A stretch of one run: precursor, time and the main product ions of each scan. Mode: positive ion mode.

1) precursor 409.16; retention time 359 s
130.76 17
186.89 14
194.43 15
197.06 17
204.88 12
207.87 15
220.93 17
226.91 18
232.95 15
291.02 12
292.90 26
301.29 14
311.84 13
324.84 16
348.90 17
357.87 15
409.17 100
409.23 12

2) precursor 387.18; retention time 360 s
49.37 9
52.01 12
71.58 10
76.74 10
78.59 13
80.05 11
96.14 12
99.07 15
103.06 13
105.07 100
106.08 11
107.04 9
116.06 12
121.06 22
152.06 12
224.12 12
275.13 14
318.34 11

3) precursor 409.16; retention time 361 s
57.03 5
110.98 5
121.06 5
135.04 5
171.03 5
219.92 5
239.07 5
254.04 5
277.71 5
282.90 5
289.10 13
290.11 5
292.87 5
292.91 9
318.86 5
339.07 5
352.88 5
409.16 100

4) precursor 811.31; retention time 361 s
49.85 4
53.78 4
122.80 5
194.51 4
197.27 5
224.10 4
298.32 5
320.84 4
337.61 4
367.71 5
369.90 4
371.24 4
409.15 5
425.13 100
426.14 29
427.14 19
672.13 5
748.73 4

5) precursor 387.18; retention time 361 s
50.37 9
68.43 8
93.07 14
104.34 9
105.07 100
106.07 9
111.05 11
119.05 11
121.06 17
147.11 9
215.05 11
233.88 10
247.08 9
262.88 11
263.15 9
265.87 9
279.83 9
328.90 10

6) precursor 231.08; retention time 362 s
93.07 27
98.98 100
103.05 48
105.07 87
110.98 50
119.06 60
136.99 29
140.99 50
171.55 37
172.41 35
172.93 51
174.12 40
185.90 19
209.93 53
212.92 40
230.91 26
230.93 33

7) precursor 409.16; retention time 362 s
99.04 11
142.02 11
149.03 12
185.02 14
187.91 14
221.93 11
238.90 10
242.92 11
289.10 20
302.82 14
310.85 11
344.87 11
353.87 13
363.11 12
364.85 11
370.88 18
409.16 100
409.24 10

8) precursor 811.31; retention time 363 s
76.78 10
89.76 12
150.58 14
283.01 10
403.22 11
409.15 11
425.14 100
425.19 9
426.14 13
427.14 32
428.13 12
492.83 8
497.24 11
668.67 10
701.12 11
724.66 13
758.65 11
780.96 12

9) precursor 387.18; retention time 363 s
105.07 100
111.27 21
121.07 56
135.39 19
147.04 17
156.32 18
170.06 33
202.11 28
234.42 24
251.16 20
264.86 21
280.91 27
298.88 26
318.94 20
321.38 18
328.88 20
336.89 18
341.19 25

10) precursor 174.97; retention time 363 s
82.99 46
104.94 43
116.93 54
122.95 41
133.07 28
133.98 55
138.95 57
140.16 59
142.01 48
144.07 54
152.95 50
156.96 100
159.09 41
174.98 64
175.13 35

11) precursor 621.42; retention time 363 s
107.08 20
255.15 17
319.14 21
331.21 17
370.89 15
388.85 18
409.17 26
409.94 16
410.17 16
437.77 17
456.85 15
474.74 16
480.75 17
490.75 18
509.45 20
515.56 18
559.19 20
621.41 100

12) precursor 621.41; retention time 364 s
112.09 25
124.08 32
217.12 21
256.87 28
366.87 23
406.81 22
410.17 27
428.87 24
458.82 23
476.21 23
480.79 27
482.31 31
492.31 27
511.22 21
538.40 23
603.30 26
619.37 20
621.42 100

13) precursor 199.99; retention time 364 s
80.58 32
110.55 37
116.93 30
119.71 35
120.96 58
134.95 37
138.95 100
138.97 61
140.96 49
150.78 30
156.96 30
158.97 37
174.92 29
174.97 80
175.96 33
175.98 34
176.98 48
181.99 31

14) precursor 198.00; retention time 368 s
54.48 38
81.55 36
93.04 39
116.98 32
120.95 43
122.95 67
134.94 39
140.96 34
151.91 31
154.07 31
155.92 31
156.97 94
173.11 39
174.97 100
176.98 32
177.98 38
185.09 38
195.00 31

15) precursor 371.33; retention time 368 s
52.61 31
66.36 35
91.05 26
105.07 27
118.50 29
182.01 25
207.05 28
207.09 24
211.21 27
238.88 26
238.99 26
268.26 100
269.26 45
297.90 32
300.14 26
318.86 28
319.87 27
321.86 29

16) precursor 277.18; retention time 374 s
69.95 35
116.94 31
118.95 39
131.09 44
132.89 31
133.06 33
134.85 33
166.90 32
166.93 35
189.41 31
194.90 31
198.93 100
213.93 37
234.95 65
235.96 73
249.91 37
252.97 31
254.96 53

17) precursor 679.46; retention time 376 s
165.08 17
214.12 13
225.07 18
272.99 20
310.90 16
320.88 17
333.17 15
379.94 21
391.01 19
395.82 22
409.18 16
410.18 13
478.73 13
567.30 13
633.76 14
671.24 15
671.30 15
679.46 100

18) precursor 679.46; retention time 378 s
353.23 19
359.04 18
369.67 14
401.78 20
409.18 17
419.58 17
484.86 14
540.75 14
550.79 14
565.17 15
568.76 17
581.18 14
584.90 19
607.75 18
636.67 11
648.94 11
679.46 100
679.57 19

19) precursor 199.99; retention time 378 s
48.06 47
64.89 40
94.69 33
103.70 51
120.72 50
122.95 61
123.95 58
138.95 100
140.96 79
141.96 28
150.97 56
156.98 36
157.97 26
158.97 54
174.97 84
175.97 34
176.96 32
188.86 26

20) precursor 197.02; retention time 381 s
46.96 27
65.58 30
68.17 45
120.95 36
121.94 42
125.05 51
130.03 38
131.05 36
134.94 34
138.97 46
139.01 48
143.95 56
156.97 100
157.96 38
158.76 27
158.97 37
174.97 66
181.10 44

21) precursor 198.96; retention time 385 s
60.58 37
63.21 33
67.73 34
94.66 32
103.77 36
107.48 41
124.95 49
138.95 62
138.96 34
138.97 53
140.96 100
156.96 94
157.96 36
158.97 33
159.96 36
169.07 30
174.97 60
175.13 29

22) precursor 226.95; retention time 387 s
100.93 46
120.06 41
128.93 37
138.96 100
139.04 13
141.04 40
142.07 40
164.92 13

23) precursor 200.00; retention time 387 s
93.99 43
121.96 52
122.95 41
133.08 36
138.95 39
139.95 42
140.96 92
150.96 34
156.96 78
156.97 57
158.97 33
159.97 42
174.97 100
175.97 38
176.98 72
177.00 39
177.32 40
194.91 34

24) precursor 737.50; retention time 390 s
344.75 14
377.08 14
384.18 11
402.93 15
485.29 10
506.23 9
535.73 18
547.05 17
574.74 15
580.76 13
592.31 15
600.74 11
608.75 15
609.71 16
717.07 10
735.43 13
737.42 22
737.50 100

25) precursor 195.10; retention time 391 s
87.46 11
94.04 17
95.05 33
101.54 26
120.96 29
121.03 93
122.04 26
132.06 22
133.05 23
134.95 52
138.95 100
149.06 21
152.96 52
156.96 50
168.93 31
174.97 93
174.99 21
192.99 29

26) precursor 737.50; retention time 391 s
57.25 19
239.12 14
242.52 16
262.93 17
305.17 14
407.12 13
455.28 12
489.81 12
507.59 10
568.72 10
612.70 11
630.74 19
636.72 11
661.45 14
673.68 9
734.79 8
737.50 100
737.69 13

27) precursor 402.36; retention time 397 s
79.63 59
102.09 40
140.96 32
183.00 19
201.18 29
246.00 29
253.42 34
283.26 100
284.27 54
287.08 17
289.14 26
296.86 33
297.29 82
320.17 47
323.92 28
334.16 36
335.83 20
354.16 20

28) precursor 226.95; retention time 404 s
107.51 19
109.06 29
128.95 56
166.95 100
203.94 37

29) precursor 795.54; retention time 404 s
166.16 40
226.96 31
277.17 31
389.21 38
435.79 24
469.59 24
576.86 23
587.35 24
594.84 29
628.80 41
630.23 36
630.70 30
640.67 36
648.61 29
682.70 32
795.53 100
795.54 60
795.60 25

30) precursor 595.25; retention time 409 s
121.10 24
129.85 27
142.61 22
149.02 30
171.01 23
217.08 38
235.10 38
235.12 26
236.10 23
237.11 31
253.13 25
275.10 23
342.96 24
388.87 23
509.18 37
535.34 24
595.25 100
595.44 27

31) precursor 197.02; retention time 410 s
108.09 45
134.00 38
138.95 100
148.94 34
156.97 46
157.04 24
158.98 49
159.84 5
174.97 49
175.93 16
175.97 48
184.95 52
191.03 15

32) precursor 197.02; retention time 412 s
51.91 66
57.45 34
75.73 57
82.67 58
105.52 42
122.95 48
125.93 64
134.94 15
138.95 46
139.95 49
154.97 49
156.96 100
158.92 46
171.92 46
174.97 88
194.91 57

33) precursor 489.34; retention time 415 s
107.96 32
140.93 23
220.94 32
237.11 39
240.91 21
258.99 26
281.21 22
291.02 31
319.12 28
361.19 19
365.14 30
373.39 37
374.85 20
401.29 36
422.38 31
440.18 25
487.25 28
489.33 100

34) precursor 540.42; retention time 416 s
100.90 16
101.03 23
102.09 70
103.10 33
118.06 17
118.09 16
123.12 32
125.12 17
128.11 20
213.10 17
224.90 24
283.26 100
340.32 39
341.32 25
341.35 26
366.33 27
399.83 17
540.41 29

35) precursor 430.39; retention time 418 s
146.05 30
158.97 59
244.90 22
256.75 15
270.84 22
280.83 22
283.83 11
284.87 18
296.96 20
304.84 24
311.30 100
311.33 13
312.30 22
312.94 28
320.90 18
322.92 20
385.02 23
430.17 18

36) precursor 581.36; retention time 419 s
158.97 27
184.59 29
209.07 24
240.92 22
255.14 22
281.91 24
299.06 24
308.93 28
335.34 19
344.85 20
382.84 26
398.87 22
415.25 23
468.73 20
472.80 26
509.32 22
578.70 24
581.38 100

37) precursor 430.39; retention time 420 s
117.93 22
119.68 22
125.00 28
158.96 19
166.09 25
207.13 7
216.89 28
267.11 24
308.86 20
311.29 100
312.29 24
329.25 25
343.22 13
355.85 24
379.17 19
387.13 7
405.29 24
427.30 19

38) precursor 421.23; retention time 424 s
130.17 43
146.98 100
149.30 17
158.93 52
200.92 28
203.04 20
221.05 49
221.07 33
222.90 33
240.92 35
277.00 29
308.93 26
321.14 43
322.14 24
323.15 27
348.26 25
362.24 29
421.22 61

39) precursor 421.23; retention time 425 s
45.41 21
48.56 27
49.69 31
120.97 20
141.09 20
143.01 21
146.98 66
164.99 25
203.04 22
221.05 72
240.92 49
244.17 30
263.99 25
296.02 23
321.14 100
322.15 24
385.74 33
421.23 46

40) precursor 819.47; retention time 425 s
103.12 11
106.22 12
112.56 12
146.98 33
147.00 12
147.99 13
150.95 14
163.55 13
203.04 23
221.05 22
276.31 12
321.14 62
322.14 11
323.52 13
421.23 100
422.23 46
443.83 12
668.73 14

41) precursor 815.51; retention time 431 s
257.14 24
287.15 22
348.90 22
412.82 23
435.22 23
463.24 35
471.42 19
482.81 25
561.70 31
610.53 20
614.60 20
629.17 19
730.42 21
751.90 22
771.39 22
813.22 31
815.51 100
815.61 20

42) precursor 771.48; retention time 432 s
170.09 35
226.94 69
230.10 35
269.14 30
270.88 31
292.17 37
404.33 31
420.25 29
420.75 45
458.79 33
459.82 50
470.22 37
534.97 41
575.40 34
585.81 34
723.38 34
771.48 100
771.62 31

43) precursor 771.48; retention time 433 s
142.07 16
226.95 16
226.96 19
229.14 15
257.03 16
268.12 21
277.15 18
303.15 19
395.28 15
419.22 16
421.23 15
435.20 16
458.85 26
534.37 17
670.53 16
685.38 22
718.74 14
771.49 100

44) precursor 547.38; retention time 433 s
153.80 29
158.96 27
263.14 29
312.13 22
354.86 23
362.87 27
382.84 31
396.86 33
430.86 23
445.38 24
445.80 22
479.25 29
485.36 30
497.61 32
544.44 26
545.36 25
547.34 35
547.38 100

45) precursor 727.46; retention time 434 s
97.50 10
111.04 13
156.07 12
187.06 11
199.09 10
217.07 12
226.19 11
273.10 9
287.15 9
301.13 9
320.86 11
331.16 10
335.17 9
375.22 10
445.37 9
494.03 10
524.78 14
727.46 100

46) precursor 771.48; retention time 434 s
158.96 29
178.94 28
195.09 24
226.95 51
271.15 43
284.11 29
310.97 29
333.13 27
367.20 30
383.18 28
470.84 38
476.76 29
507.34 29
542.82 34
625.24 41
667.25 28
698.87 27
771.48 100

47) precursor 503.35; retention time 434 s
77.42 22
121.05 26
188.13 27
198.89 23
209.99 23
220.93 19
268.25 19
279.17 24
313.21 21
322.87 21
361.27 20
373.27 21
399.71 29
440.83 19
460.34 19
467.34 29
501.33 19
503.35 100

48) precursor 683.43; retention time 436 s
183.10 13
199.11 16
200.10 15
215.09 16
273.12 15
287.14 13
287.93 12
298.13 13
314.40 11
335.28 13
370.32 18
412.24 12
526.73 16
527.22 13
551.41 12
597.31 28
683.43 100
683.51 13

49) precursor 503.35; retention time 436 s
49.92 21
169.88 20
199.09 22
230.93 30
237.10 19
263.91 32
291.14 22
295.28 16
333.18 26
356.84 23
371.15 19
398.82 19
433.23 15
445.34 22
501.32 18
503.28 23
503.35 100
503.40 19

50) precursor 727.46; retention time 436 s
90.98 18
221.12 21
243.13 20
259.11 23
303.13 18
391.19 18
412.16 21
430.80 20
456.85 19
463.24 19
499.07 22
513.21 20
532.97 20
542.80 23
589.73 18
626.19 29
727.46 100
727.58 26

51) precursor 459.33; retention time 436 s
57.89 21
100.07 19
215.09 30
227.73 19
263.48 14
267.09 19
302.90 17
325.18 18
329.11 27
332.21 24
349.19 31
361.20 22
368.83 26
373.18 11
391.12 11
457.32 14
459.27 14
459.33 100

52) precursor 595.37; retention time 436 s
171.06 44
184.89 46
209.08 52
289.18 36
298.93 35
302.89 33
315.88 50
316.13 41
317.91 32
319.15 43
321.19 40
406.18 39
463.18 39
469.24 38
473.35 40
580.80 42
595.25 54
595.38 100

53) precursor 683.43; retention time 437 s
70.53 11
127.04 10
155.07 13
169.03 11
214.12 13
227.11 12
263.13 10
305.15 10
331.22 10
414.86 9
419.22 11
421.24 11
437.23 10
547.75 10
598.33 15
620.04 9
681.46 9
683.43 100

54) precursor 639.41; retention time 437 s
147.12 8
185.12 10
199.10 12
200.10 18
201.98 9
277.10 10
287.16 10
300.91 8
326.27 11
342.88 11
371.17 9
505.33 8
515.30 12
546.10 9
553.30 25
554.37 11
639.40 100
639.70 9

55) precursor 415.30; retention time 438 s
140.96 9
162.95 16
220.18 14
234.74 11
240.31 16
274.66 20
292.89 14
301.16 12
325.18 11
337.12 19
415.30 100
415.37 19

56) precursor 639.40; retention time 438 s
95.20 12
111.04 22
127.04 21
137.06 13
155.06 12
214.11 12
215.09 22
243.16 12
271.15 16
297.35 13
341.87 18
375.20 14
412.32 14
553.29 20
554.29 12
562.57 12
636.88 15
639.41 100

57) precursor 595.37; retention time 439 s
78.42 14
158.97 13
171.05 14
184.11 12
199.09 16
261.13 12
296.95 10
331.22 10
342.87 14
370.88 15
461.80 13
463.30 13
509.28 19
511.27 12
549.31 12
592.24 10
595.38 100
595.63 10

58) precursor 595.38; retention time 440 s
52.03 11
113.06 11
141.05 10
156.08 15
171.07 11
199.10 12
227.13 12
243.12 12
245.89 11
323.88 11
332.16 13
347.17 12
469.24 19
509.27 13
510.28 14
588.40 11
595.38 100
595.48 16

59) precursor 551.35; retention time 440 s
64.58 37
105.07 17
111.04 26
141.97 18
155.06 18
165.17 21
209.28 18
226.97 17
253.09 18
253.15 30
303.15 26
331.23 17
351.17 22
363.30 20
368.80 21
379.17 20
465.24 18
551.35 100

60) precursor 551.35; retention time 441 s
53.45 10
91.99 11
171.08 12
179.07 10
187.10 13
199.09 23
217.10 10
264.90 13
287.14 18
302.90 12
304.84 11
346.26 11
425.22 14
465.24 19
466.26 11
548.49 11
551.35 100
551.42 13

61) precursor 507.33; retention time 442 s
90.98 11
123.95 13
125.02 11
141.05 9
142.06 9
157.21 10
165.09 10
193.08 9
210.05 9
269.13 11
306.87 10
381.18 10
413.76 10
419.32 11
421.23 9
422.23 12
443.23 10
507.33 100

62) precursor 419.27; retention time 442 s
103.06 34
155.07 27
171.07 27
191.36 12
192.98 20
194.30 15
222.93 26
223.00 54
239.95 5
240.92 34
241.12 16
309.08 25
353.12 26
359.26 37
361.24 20
419.27 100
419.32 44
419.50 9

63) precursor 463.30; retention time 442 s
74.29 14
79.79 13
95.25 23
116.98 16
157.91 15
162.95 23
199.10 22
214.81 13
251.16 15
310.14 13
321.88 14
337.16 16
359.26 14
377.21 13
405.22 14
443.27 16
460.23 16
463.30 100

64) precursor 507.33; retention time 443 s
51.81 5
102.77 6
112.05 10
155.06 6
171.06 13
183.10 6
231.13 7
281.78 6
293.19 5
364.19 6
421.22 19
422.22 7
436.71 6
463.28 6
475.24 5
504.99 6
505.33 14
507.33 100

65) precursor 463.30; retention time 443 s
156.08 10
169.09 7
171.06 8
215.09 8
219.94 8
245.92 10
263.28 9
265.03 7
310.55 8
319.17 7
337.17 11
378.19 7
383.22 7
405.30 7
416.31 8
461.15 8
461.27 12
463.30 100

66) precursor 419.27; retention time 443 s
60.38 8
113.30 7
122.37 9
127.03 17
134.38 7
155.07 9
171.06 9
207.14 9
207.36 8
262.90 8
286.84 7
293.14 7
323.21 8
333.17 12
348.18 9
416.99 7
417.26 7
419.28 100

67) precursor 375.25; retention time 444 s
139.26 20
145.07 26
159.04 27
171.07 35
190.16 27
222.91 26
245.07 26
249.12 39
263.12 12
279.87 39
375.25 100
375.40 6
375.58 11

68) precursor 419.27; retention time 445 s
57.49 7
78.95 9
100.94 7
111.08 8
125.97 9
149.02 12
163.03 7
171.06 19
174.05 7
220.08 7
231.10 9
238.88 8
294.12 8
333.17 13
359.02 9
394.50 9
419.27 100
419.35 11

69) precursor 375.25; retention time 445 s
45.88 21
152.56 30
159.23 19
222.91 18
241.19 17
242.87 21
245.87 16
265.14 23
269.57 6
281.10 15
307.12 20
340.87 20
375.17 18
375.25 100
375.38 6

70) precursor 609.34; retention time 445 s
92.87 26
235.12 19
263.15 28
299.16 28
306.85 33
312.74 20
365.24 19
379.23 37
388.48 21
394.29 23
423.29 31
495.23 26
505.41 26
546.80 22
598.37 21
607.30 23
609.23 22
609.34 100

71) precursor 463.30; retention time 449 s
90.00 35
149.09 33
194.93 38
199.09 21
203.08 28
206.13 39
291.15 19
326.06 26
348.13 20
359.18 26
370.23 31
397.33 21
400.26 27
413.85 24
445.36 27
461.28 28
461.37 31
463.30 100

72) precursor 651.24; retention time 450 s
51.83 14
189.06 17
223.05 14
226.95 12
242.93 14
281.09 14
291.13 13
293.18 15
309.13 12
345.27 13
346.24 13
399.57 12
527.45 18
648.45 13
649.13 14
649.45 100
651.23 17
651.27 26

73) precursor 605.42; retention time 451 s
194.96 29
263.13 17
313.18 21
348.29 31
350.19 20
448.31 20
460.84 22
462.80 21
515.28 21
519.72 16
541.28 18
561.40 26
569.40 22
602.87 27
603.39 17
603.44 17
603.50 19
605.42 100

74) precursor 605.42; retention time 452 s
51.94 39
154.75 40
169.15 47
235.13 40
259.16 51
271.85 46
320.09 39
424.29 46
486.43 37
487.39 41
517.41 51
569.37 36
582.04 46
598.74 36
602.05 48
603.41 69
605.37 38
605.42 100

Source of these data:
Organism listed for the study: Actinomyces
Acquired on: maXis
Data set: ICBG Stuffs Upload
